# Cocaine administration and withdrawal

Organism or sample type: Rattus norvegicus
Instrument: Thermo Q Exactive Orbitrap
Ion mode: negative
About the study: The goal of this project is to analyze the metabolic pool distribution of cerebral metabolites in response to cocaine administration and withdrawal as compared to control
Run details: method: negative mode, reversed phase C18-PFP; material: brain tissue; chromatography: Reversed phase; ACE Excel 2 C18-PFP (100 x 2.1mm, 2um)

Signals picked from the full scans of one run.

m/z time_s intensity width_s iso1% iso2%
549.1 106 9.1e3 2 - -
469.3 106 8.9e3 2 - -
468.2 106 7.2e3 2 - -
131.1 106 2.6e4 2 - -
562.2 106 1.9e4 2 29 -
719.3 106 6.4e3 4 56 -
261.2 106 5.8e3 2 - -
208.0 107 5.2e4 2 14 -
426.2 107 4.2e4 2 28 9
313.1 107 2.3e4 2 - -
267.1 107 1.9e4 2 20 -
542.0 107 1.2e4 2 51 -
187.1 107 7.8e3 2 - -
531.3 107 6.0e3 4 - -
252.1 107 4.3e4 2 15 -
257.1 107 4.0e4 3 - -
300.7 107 1.0e4 1 - -
908.2 107 8.5e3 3 - -
509.9 107 6.2e3 3 - -
545.1 108 1.3e4 2 27 -
977.0 108 2.8e4 2 57 -
684.2 108 1.8e4 3 31 -
458.3 108 1.0e4 2 32 20
686.3 108 9.8e3 2 - -
761.3 108 7.7e3 1 - -
739.9 108 7.1e3 2 - -
738.1 108 6.9e3 3 - -
200.2 108 5.9e3 2 - -
202.1 109 4.0e4 2 14 -
661.9 109 3.1e4 2 - -
130.1 109 2.0e4 2 - -
899.5 109 1.1e4 3 - -
467.1 109 9.0e3 3 - -
661.2 109 7.4e3 3 - -
551.1 109 7.0e3 3 - -
607.3 109 3.7e4 2 38 -
609.3 109 2.3e4 2 30 12
522.1 109 1.4e4 2 46 -
390.1 109 1.3e4 3 - -
190.1 109 1.2e4 2 20 -
922.2 109 8.9e3 3 46 -
600.0 109 8.0e3 3 39 -
976.3 109 6.2e3 4 - -
395.2 110 1.2e4 2 - -
705.1 110 7.9e3 3 53 -
924.2 110 7.4e3 2 - -
712.1 110 7.6e3 3 57 -
243.1 111 5.4e4 2 17 7
419.2 111 9.6e3 3 - -
153.1 111 6.8e3 2 - -
276.2 111 5.8e3 2 - -
759.2 111 3.1e4 1 24 -
443.1 111 1.1e4 2 - -
187.1 111 9.6e3 2 - -
341.0 111 9.0e3 2 27 -
444.2 111 8.2e3 3 33 -
436.3 112 3.2e4 4 28 -
240.0 112 2.3e4 2 - -
593.1 112 1.1e4 3 38 -
615.2 112 6.0e3 3 - -
270.0 112 1.3e4 2 20 -
352.0 113 1.1e4 2 - -
286.1 113 7.0e3 3 - -
257.1 113 6.3e3 2 - -
536.2 113 5.7e3 2 - -
542.0 113 9.1e3 3 47 -
303.1 113 6.7e3 2 - -
411.1 113 4.3e4 2 22 -
381.3 113 6.7e3 2 - -
356.0 114 2.6e4 2 21 -
775.3 114 7.4e3 2 - -
452.2 114 6.9e3 3 - -
453.3 114 3.9e4 2 34 -
526.3 114 9.3e3 2 38 -
475.3 114 6.5e3 3 - -
551.2 115 1.1e4 3 - -
239.1 115 9.4e3 2 - -
331.2 115 8.6e3 2 - -
332.2 115 6.1e3 3 - -
218.1 115 3.0e4 1 - -
219.4 115 1.2e4 2 - -
596.3 115 1.1e4 2 - -
910.3 115 6.8e3 6 - -
470.1 115 6.1e3 5 - -
736.5 115 5.9e3 4 - -
242.1 115 5.8e3 4 - -
715.3 116 2.5e4 2 - -
345.1 116 2.4e4 2 21 19
540.4 116 2.2e4 2 - -
385.2 116 2.1e4 2 - -
521.2 116 2.1e4 2 35 27
215.2 116 2.0e4 2 - -
541.4 116 1.6e4 2 57 -
231.1 116 1.2e4 2 - -
154.1 116 1.0e4 2 - -
387.2 116 9.9e3 2 - -
618.3 116 9.7e3 2 - -
413.3 116 9.5e3 2 - -
386.2 116 8.9e3 3 - -
360.1 116 8.3e3 3 - -
344.3 116 8.1e3 4 - -
367.3 116 7.7e3 3 - -
281.3 116 7.6e3 3 - -
457.1 116 7.6e3 2 - -
279.3 116 7.4e3 2 - -
259.1 116 6.7e3 5 - -
246.2 116 6.6e3 2 - -
364.0 116 6.1e3 2 - -
192.1 116 6.1e3 3 - -
543.4 116 5.9e3 3 - -
985.2 116 5.7e3 6 - -
240.1 116 1.5e4 2 - -
245.2 116 1.3e4 3 - -
234.1 116 1.0e4 2 - -
235.1 116 8.5e3 4 - -
383.3 116 8.3e3 2 - -
556.3 116 8.2e3 4 - -
170.1 116 7.8e3 2 - -
714.2 116 7.6e3 4 - -
753.5 116 7.3e3 3 - -
560.3 116 7.3e3 4 - -
476.2 116 6.7e3 4 - -
917.1 116 6.2e3 3 - -
298.1 116 6.2e3 2 - -
384.3 116 5.8e3 3 - -
539.5 116 5.7e3 2 - -
611.3 116 5.7e3 3 - -
377.1 117 1.5e4 2 28 -
210.1 117 1.0e4 3 - -
314.2 117 9.7e3 4 - -
920.1 117 5.9e3 3 - -
557.3 117 5.8e3 5 - -
369.1 117 5.0e4 2 33 15
368.1 117 3.7e4 2 - -
293.2 117 2.6e4 2 22 -
322.1 117 2.5e4 1 19 -
563.2 117 1.8e4 2 39 27
308.2 117 1.1e4 3 30 -
524.3 117 1.0e4 3 48 -
336.9 117 8.8e3 2 - -
691.1 117 8.3e3 3 - -
326.1 117 8.2e3 2 - -
375.2 117 8.0e3 2 - -
486.5 117 7.8e3 4 - -
692.2 117 6.5e3 3 - -
699.3 117 5.8e3 2 58 -
351.2 117 1.9e4 2 - -
328.3 117 1.6e4 3 - -
438.2 117 1.3e4 4 - -
536.1 117 1.2e4 2 - -
863.3 117 1.1e4 3 - -
721.2 117 9.9e3 2 66 -
861.9 117 9.8e3 3 59 -
712.2 117 7.8e3 3 - -
908.1 117 7.0e3 3 - -
272.2 117 6.9e3 4 - -
372.1 117 6.9e3 3 - -
243.1 117 6.5e3 3 - -
417.2 117 6.1e3 3 - -
516.3 118 4.8e4 2 53 -
147.0 118 1.6e4 2 - -
205.1 118 1.5e4 2 - -
518.3 118 1.4e4 3 33 18
335.2 118 1.3e4 2 19 -
862.2 118 1.2e4 4 49 -
703.2 118 8.5e3 2 - -
675.3 118 7.4e3 2 60 -
761.9 118 6.2e3 3 - -
988.0 118 6.1e3 4 - -
358.2 118 3.3e4 2 23 -
644.1 118 2.2e4 2 14 -
264.0 118 9.0e3 2 - -
870.2 118 6.4e3 3 75 -
402.1 118 6.4e3 2 - -
741.1 118 6.1e3 3 - -
449.0 118 5.8e3 3 - -
830.5 118 5.7e3 5 - -
222.1 119 3.0e4 2 17 -
431.1 119 1.2e4 2 26 -
724.9 119 8.5e3 4 59 -
430.3 119 7.8e3 3 - -
178.2 119 7.5e3 4 - -
266.1 119 4.2e4 2 22 10
823.1 119 1.4e4 2 40 -
430.1 119 9.5e3 2 - -
489.0 119 9.2e3 3 28 -
524.9 119 8.5e3 2 - -
285.1 120 5.7e3 4 - -
775.5 120 1.1e4 2 48 -
300.2 120 7.4e3 2 - -
695.1 121 4.2e4 4 17 -
680.3 121 1.2e4 4 - -
705.5 121 1.2e4 2 - -
410.2 121 8.3e3 2 - -
716.4 121 6.7e3 3 59 -
752.4 121 5.8e3 2 - -
694.5 121 4.4e4 2 - -
194.1 121 2.0e4 2 15 -
202.1 121 6.8e3 2 - -
477.2 121 5.8e3 2 - -
